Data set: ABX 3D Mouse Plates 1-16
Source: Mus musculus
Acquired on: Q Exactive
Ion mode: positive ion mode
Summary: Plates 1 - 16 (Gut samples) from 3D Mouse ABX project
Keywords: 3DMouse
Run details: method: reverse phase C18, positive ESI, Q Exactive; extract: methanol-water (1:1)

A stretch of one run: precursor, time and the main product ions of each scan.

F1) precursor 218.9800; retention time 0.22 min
201.9744 <5>
200.9731 <42>
191.9893 <8>
190.9889 <100>
182.9618 <3>
172.9785 <6>
162.9940 <14>
153.0096 <8>
144.1020 <5>
134.9990 <11>
129.1020 <3>
112.1122 <4>
102.9703 <5>
84.9599 <25>
84.0810 <11>

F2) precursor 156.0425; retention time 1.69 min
156.0424 <100>
133.9747 <5>
132.9590 <3>
131.9744 <41>
130.0632 <15>
126.9555 <5>
115.9641 <9>
114.9653 <2>
113.9638 <64>
108.9586 <5>
90.9478 <20>
74.9382 <2>
74.0968 <17>
72.9375 <42>
53.9396 <3>

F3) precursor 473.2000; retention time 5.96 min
473.1990 <100>
455.1879 <39>
399.1617 <3>
345.4187 <2>
339.0217 <2>
338.2066 <3>
337.2044 <27>
319.1935 <26>
314.8793 <2>
228.9788 <24>
210.9680 <24>
190.9631 <11>
172.9525 <41>
166.9657 <2>
154.9419 <12>
136.9320 <3>
104.1075 <2>

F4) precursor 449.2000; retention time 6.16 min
449.1985 <100>
431.1879 <7>
393.1735 <12>
246.9899 <7>
228.9790 <43>
210.9681 <33>
192.9570 <3>
190.9633 <26>
172.9525 <77>
154.9418 <33>
136.9313 <10>

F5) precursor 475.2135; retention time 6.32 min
475.2143 <100>
457.2019 <19>
419.1869 <6>
401.1779 <2>
357.2354 <2>
340.2256 <2>
339.2213 <14>
321.2103 <9>
246.9888 <7>
228.9788 <32>
210.9681 <23>
190.9630 <17>
172.9526 <49>
154.9419 <21>
136.9315 <5>
119.0785 <2>

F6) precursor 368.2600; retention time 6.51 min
368.2567 <100>
278.8195 <3>
276.2273 <4>
198.1988 <2>
91.0544 <28>

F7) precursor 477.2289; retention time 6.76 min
477.2299 <100>
459.2191 <7>
421.2033 <8>
341.2360 <9>
246.9890 <9>
228.9790 <55>
210.9681 <40>
190.9631 <30>
172.9526 <92>
154.9419 <39>
136.9311 <10>

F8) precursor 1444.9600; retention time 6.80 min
482.3252 <51>
464.3137 <25>
342.3096 <6>
341.3058 <100>
310.3102 <8>
155.0105 <8>
62.0605 <26>

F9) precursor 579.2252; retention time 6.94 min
312.9641 <31>
294.9544 <18>
283.9617 <13>
256.9387 <100>
239.9363 <18>
227.9357 <5>
215.9578 <5>
212.9493 <19>
205.9279 <5>
197.9257 <4>
194.9386 <3>
188.9248 <18>
170.9137 <4>
106.0498 <4>
104.1070 <5>
57.0704 <4>

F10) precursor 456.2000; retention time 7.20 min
384.1712 <11>
383.1673 <100>
260.8708 <7>
256.9254 <7>
234.0350 <7>
226.1276 <7>
225.0194 <9>
213.0202 <11>
195.0813 <7>
183.9815 <11>
165.9714 <16>
165.0004 <7>
150.9842 <15>
108.1265 <7>
90.9479 <9>
86.0321 <10>
85.0286 <65>
72.9375 <13>
63.0024 <5>
55.9348 <12>

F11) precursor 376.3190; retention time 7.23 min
376.3190 <100>
335.1670 <14>
219.8506 <3>
188.7800 <3>
55.8969 <3>

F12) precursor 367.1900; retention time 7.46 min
344.1740 <12>
339.1698 <21>
321.1567 <63>
303.1467 <100>
285.1373 <15>
213.0418 <5>
203.0207 <19>
199.0267 <13>
191.0218 <25>
189.0059 <76>
187.0265 <24>
185.0114 <21>
181.0528 <19>
177.0057 <47>
174.9902 <70>
173.0112 <67>
170.9953 <20>
169.0522 <6>
159.0314 <5>
158.9951 <31>
157.0165 <11>
145.0160 <22>
143.0004 <15>
140.0009 <5>
131.0002 <24>
116.9847 <17>
116.9721 <56>
115.9643 <5>

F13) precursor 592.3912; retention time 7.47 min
319.1562 <31>
314.1187 <35>
301.1468 <36>
282.1273 <100>
216.0086 <19>
201.9923 <22>
188.0132 <23>
185.9975 <31>
151.9771 <64>
149.9613 <21>
147.9823 <26>
143.9870 <21>
142.0080 <26>
133.9662 <24>
131.9870 <57>
129.9716 <41>
128.9634 <33>
125.9612 <19>
113.9766 <48>
108.9585 <22>
107.9505 <22>
105.9354 <14>
90.9479 <94>
89.9402 <10>
73.9453 <18>
72.9375 <66>
71.9297 <22>
55.9349 <87>

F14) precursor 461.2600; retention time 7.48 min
461.2635 <100>
396.4388 <9>
313.2738 <24>
231.1572 <6>
148.9981 <53>
137.1496 <9>
63.0579 <5>
57.0703 <8>

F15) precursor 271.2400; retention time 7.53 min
271.2422 <100>
248.8659 <6>
213.9408 <7>
201.1638 <5>
189.1638 <17>
175.1485 <10>
173.1328 <9>
159.1169 <6>
145.1016 <12>
135.1178 <6>
133.1018 <6>
131.0859 <9>
109.1016 <6>
105.0704 <6>
95.0854 <11>
93.0700 <10>
92.0655 <4>
84.9602 <5>
81.0700 <9>

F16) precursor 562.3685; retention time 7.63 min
326.1541 <10>
309.1472 <10>
308.1432 <100>
306.1275 <32>
283.0990 <9>
270.0911 <19>
270.0561 <9>
269.0833 <23>
265.0888 <11>
256.0754 <33>
255.0681 <16>
252.0806 <30>
251.0733 <28>
238.0652 <26>
237.0573 <10>
183.9816 <11>
165.9717 <9>
155.9866 <9>
151.9768 <31>
144.9581 <9>
133.9664 <11>
131.9873 <14>
129.9715 <21>
128.9637 <9>
113.9763 <13>
90.9479 <28>
72.9374 <21>
55.9349 <35>

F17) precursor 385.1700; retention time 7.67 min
385.1683 <75>
249.0417 <11>
237.0426 <14>
223.0265 <17>
215.0196 <17>
211.0263 <24>
209.0113 <17>
207.0313 <11>
205.0152 <17>
203.0211 <16>
197.0104 <15>
191.0361 <11>
190.9986 <10>
189.0059 <100>
186.9898 <17>
185.0108 <23>
183.0319 <11>
181.0158 <13>
177.0210 <11>
174.9903 <40>
170.9952 <21>
169.0158 <23>
167.0006 <16>
157.0163 <13>
155.0003 <21>
143.0002 <20>
140.9848 <24>
131.0001 <15>

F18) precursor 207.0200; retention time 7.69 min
184.0018 <12>
165.9912 <6>
156.9911 <6>
133.9748 <39>
116.9723 <6>
115.9642 <100>

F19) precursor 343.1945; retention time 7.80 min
343.1932 <100>
316.1666 <5>
264.2699 <10>
194.9978 <16>
184.0733 <28>
180.9830 <5>
180.7906 <4>
149.9244 <4>
112.8791 <4>
94.9320 <3>
72.0893 <4>
57.0704 <6>
56.9653 <7>

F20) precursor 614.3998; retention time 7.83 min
375.1857 <3>
335.1641 <12>
334.1591 <100>
332.1427 <15>
330.1284 <6>
295.0992 <10>
291.1043 <6>
289.0877 <7>
278.0965 <12>
277.0884 <15>
275.0730 <15>
264.0813 <5>
263.0735 <4>
256.0748 <4>
255.0672 <6>
238.0659 <4>
237.0564 <4>
183.9820 <6>
165.9713 <7>
155.9874 <4>
151.9771 <7>
133.9662 <3>
129.9716 <5>
90.9477 <8>
72.9374 <6>
55.9349 <10>

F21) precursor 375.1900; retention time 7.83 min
375.1861 <5>
335.1665 <89>
334.1595 <100>
333.1456 <15>
332.1433 <18>
331.1356 <6>
330.1279 <5>
295.0992 <8>
291.1050 <7>
278.0960 <12>
277.0887 <16>
275.0734 <17>
264.0809 <5>
255.0674 <9>
251.0732 <4>
238.0651 <4>
237.0576 <5>
183.9821 <6>
165.9712 <10>
155.9873 <5>
151.9768 <10>
129.9710 <5>
113.9762 <5>
108.9583 <5>
90.9476 <12>
72.9374 <11>
55.9349 <14>

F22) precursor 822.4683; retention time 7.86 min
822.4641 <8>
757.6434 <5>
430.1756 <30>
409.0874 <4>
327.2273 <100>
267.1130 <3>
119.9895 <4>
88.9976 <21>
86.0965 <13>
84.0810 <5>
72.0812 <3>
70.0655 <3>
62.9822 <6>

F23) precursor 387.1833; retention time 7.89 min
387.1849 <62>
347.1712 <7>
303.0886 <7>
300.1995 <6>
245.0848 <7>
239.0589 <7>
213.0431 <12>
209.0113 <8>
203.0213 <28>
199.0275 <9>
197.0121 <7>
189.0061 <100>
185.0110 <22>
181.0160 <8>
174.9904 <63>
170.9952 <20>
169.0163 <8>
166.9993 <7>
157.0158 <14>
155.0003 <11>
143.8793 <6>
143.0006 <21>
140.9847 <14>
131.0001 <9>
127.8611 <5>
54.0109 <4>

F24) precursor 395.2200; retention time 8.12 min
395.2252 <8>
367.2017 <21>
349.1886 <76>
331.2143 <7>
331.1778 <100>
313.1679 <37>
217.0368 <10>
213.0418 <8>
209.0841 <7>
203.0215 <23>
199.0265 <19>
195.0683 <19>
191.0223 <24>
189.0058 <84>
187.0269 <22>
185.0107 <18>
181.0525 <23>
177.0061 <55>
174.9900 <85>
173.0112 <80>
170.9957 <18>
167.0366 <11>
158.9955 <38>
145.0162 <23>
143.0003 <9>
131.0004 <22>
116.9847 <24>
116.9720 <50>

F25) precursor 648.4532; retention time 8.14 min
347.1890 <23>
342.1493 <29>
329.1777 <54>
310.1585 <100>
308.1437 <17>
202.0288 <15>
201.9927 <26>
188.0134 <19>
185.9975 <31>
151.9769 <56>
147.9818 <25>
146.9740 <17>
142.0079 <23>
133.9660 <23>
131.9870 <58>
131.9506 <15>
129.9712 <37>
128.9637 <31>
125.9613 <34>
116.9632 <17>
113.9764 <39>
108.9583 <26>
105.9348 <17>
90.9478 <86>
73.9453 <19>
72.9374 <71>
71.9294 <27>
55.9350 <78>

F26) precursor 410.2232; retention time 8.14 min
387.2098 <6>
364.1930 <29>
210.0339 <6>
200.0138 <8>
188.0134 <8>
187.9771 <7>
185.9976 <9>
170.0029 <7>
169.0266 <40>
151.9766 <29>
147.9820 <8>
146.9741 <7>
133.9664 <8>
131.9870 <26>
131.9747 <43>
131.9512 <7>
129.9715 <20>
128.9632 <7>
115.9554 <7>
113.9764 <17>
113.9638 <100>
113.0002 <37>
108.9585 <8>
90.9478 <37>
72.9375 <49>
71.9297 <10>
57.0704 <7>
55.9349 <39>

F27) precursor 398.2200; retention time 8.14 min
369.1962 <16>
352.1880 <21>
351.1844 <61>
334.1756 <36>
333.1739 <100>
315.1628 <31>
205.0170 <33>
201.0215 <15>
197.0633 <19>
193.0169 <21>
191.0013 <91>
189.0220 <21>
187.0062 <25>
183.0481 <15>
179.0011 <56>
177.9879 <15>
176.9856 <87>
175.0060 <67>
172.9909 <23>
171.0480 <9>
160.9906 <36>
159.0116 <25>
147.0113 <31>
144.9958 <18>
132.9958 <33>
118.9800 <22>
118.9675 <47>
113.9641 <15>

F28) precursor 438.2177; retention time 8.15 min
369.1953 <10>
351.1850 <66>
350.1929 <12>
333.1738 <100>
332.1806 <23>
315.1624 <20>
310.1590 <25>
205.0161 <10>
191.0014 <43>
189.0219 <24>
189.0061 <10>
183.0485 <10>
179.0014 <22>
176.9857 <39>
175.0063 <41>
174.9910 <9>
160.9907 <26>
159.9693 <83>
151.9770 <10>
147.0122 <11>
141.9589 <61>
131.9745 <25>
118.9675 <26>
113.9764 <11>
113.9638 <48>
90.9478 <24>
72.9376 <21>
55.9349 <23>

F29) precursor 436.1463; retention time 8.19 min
413.1317 <9>
395.1199 <16>
372.2062 <11>
367.1984 <20>
354.1938 <20>
349.1889 <59>
331.1780 <100>
313.1663 <36>
209.0844 <13>
203.0215 <18>
199.0267 <12>
195.0683 <13>
191.0219 <11>
189.0063 <44>
187.0262 <11>
185.0113 <12>
181.0525 <12>
177.0060 <37>
174.9903 <41>
173.0111 <33>
169.0266 <17>
167.0370 <5>
158.9957 <22>
145.0158 <10>
131.0001 <8>
116.9846 <11>
116.9719 <25>
113.0000 <11>

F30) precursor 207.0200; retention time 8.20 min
184.0018 <12>
165.9911 <6>
156.9910 <5>
133.9748 <42>
116.9723 <6>
115.9642 <100>

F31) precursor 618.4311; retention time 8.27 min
336.1753 <100>
334.1586 <37>
332.1444 <8>
284.0707 <6>
283.0997 <9>
270.0910 <17>
269.0841 <18>
266.0959 <8>
265.0891 <8>
256.0760 <28>
255.0679 <14>
252.0803 <29>
251.0721 <18>
242.0597 <7>
238.0653 <18>
237.0565 <6>
173.9974 <8>
165.9712 <15>
155.9872 <6>
151.9768 <29>
144.9581 <6>
133.9661 <14>
131.9870 <19>
129.9713 <18>
113.9763 <16>
90.9478 <32>
72.9374 <20>
55.9349 <37>

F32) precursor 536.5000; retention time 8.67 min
300.7180 <6>
282.2793 <13>
265.2714 <6>
264.2685 <100>
252.2688 <40>
82.0652 <8>
66.0205 <5>

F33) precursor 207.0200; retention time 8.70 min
184.0018 <11>
165.9912 <5>
156.9909 <6>
133.9749 <39>
116.9723 <6>
115.9643 <100>
113.9639 <3>

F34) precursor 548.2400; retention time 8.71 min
507.2148 <31>
461.2660 <17>
451.1929 <11>
300.8121 <8>
258.9667 <33>
240.9558 <100>
202.9406 <39>
184.9302 <14>
104.1068 <12>
79.9030 <6>
58.0624 <6>

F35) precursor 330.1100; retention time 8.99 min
307.0991 <8>
287.0735 <19>
217.9904 <49>
212.9848 <51>
207.1506 <3>
200.9844 <7>
198.9692 <8>
194.9742 <100>
184.9897 <5>
182.9744 <8>
179.0255 <4>
170.9737 <8>
168.9585 <20>
166.9795 <52>
159.9625 <3>
90.9478 <6>
72.9375 <22>

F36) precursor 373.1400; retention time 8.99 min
350.1264 <3>
332.1155 <10>
238.0011 <40>
220.9940 <4>
219.9907 <100>
217.9902 <3>
214.9851 <34>
196.9746 <51>
195.9770 <4>
194.9740 <5>

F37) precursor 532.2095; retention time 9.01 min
469.1459 <4>
348.1031 <6>
326.9456 <4>
307.9625 <27>
281.9833 <24>
266.9588 <100>
254.8752 <4>
253.9878 <45>
248.9484 <8>
235.9775 <53>
222.9691 <18>
129.9095 <4>
105.0337 <9>
79.0002 <4>
64.9919 <5>
57.0701 <6>

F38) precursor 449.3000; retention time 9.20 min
183.0419 <100>
155.0106 <85>
98.9844 <33>

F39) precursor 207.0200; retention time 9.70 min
184.0020 <14>
165.9916 <6>
165.1141 <4>
156.9912 <7>
133.9749 <40>
116.9721 <5>
115.9643 <100>

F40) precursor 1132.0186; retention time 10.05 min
1075.5785 <5>
906.2298 <5>
789.5551 <4>
579.5202 <8>
578.5131 <100>
577.4991 <23>
576.4963 <73>
497.2721 <5>
432.4592 <4>
408.7810 <4>
351.7518 <4>
277.9243 <4>
88.9668 <4>

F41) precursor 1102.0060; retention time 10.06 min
579.5120 <11>
578.5128 <100>
577.5049 <20>
576.4999 <17>
548.4918 <11>
547.4910 <36>
546.4872 <79>

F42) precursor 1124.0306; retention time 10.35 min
587.5201 <12>
586.5179 <100>
561.5037 <11>
560.5024 <60>

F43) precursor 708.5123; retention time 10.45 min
663.4491 <9>
608.3939 <7>
607.3905 <23>
590.8574 <5>
571.0594 <5>
551.3314 <31>
496.2703 <17>
495.2664 <100>
440.2047 <8>
439.2053 <51>
404.6888 <5>
383.1418 <34>
327.0793 <10>
310.2689 <5>
57.0703 <21>
57.0342 <4>
51.9332 <4>

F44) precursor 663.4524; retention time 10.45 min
607.3965 <13>
552.3315 <8>
551.3275 <60>
495.2651 <100>
439.2026 <56>
383.1424 <43>
327.0794 <13>
300.9002 <6>
176.0571 <6>
57.0703 <14>

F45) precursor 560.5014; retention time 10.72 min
560.5024 <100>
262.2543 <4>
103.1051 <3>
65.9671 <2>
57.9924 <2>

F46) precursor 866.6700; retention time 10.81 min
866.6714 <100>
807.0160 <7>
526.0056 <5>
502.3387 <11>
451.4378 <6>
289.0546 <5>
274.8989 <5>
268.1633 <5>

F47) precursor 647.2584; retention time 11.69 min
632.4336 <4>
232.9091 <41>
224.2784 <5>
168.0215 <5>
164.9207 <100>
154.0567 <5>
142.9388 <35>
68.1006 <4>

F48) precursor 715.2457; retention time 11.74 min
646.3292 <7>
604.8038 <7>
540.3297 <7>
394.0779 <6>
286.7276 <7>
232.9088 <40>
232.8098 <7>
164.9204 <100>
142.9388 <16>
99.9233 <6>
91.8791 <6>
74.9779 <6>

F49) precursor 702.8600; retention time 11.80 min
362.9268 <14>
294.9390 <4>
226.9518 <100>
158.9643 <53>
90.9767 <45>

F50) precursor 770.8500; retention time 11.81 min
430.9145 <6>
362.9262 <17>
294.9385 <3>
226.9518 <100>
158.9643 <54>
90.9767 <49>

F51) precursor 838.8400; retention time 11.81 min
430.9164 <12>
362.9265 <20>
294.9406 <6>
226.9517 <100>
158.9642 <57>
90.9767 <36>

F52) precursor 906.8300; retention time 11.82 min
536.9534 <4>
430.9095 <5>
362.9280 <10>
254.8596 <4>
226.9517 <100>
158.9643 <50>
90.9768 <35>
83.9990 <4>

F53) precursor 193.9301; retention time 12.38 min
193.9302 <47>
188.9248 <100>
170.9733 <23>
170.9143 <26>
164.9849 <14>
142.9784 <15>
141.9703 <19>
135.0442 <39>
113.9637 <4>
58.0656 <12>
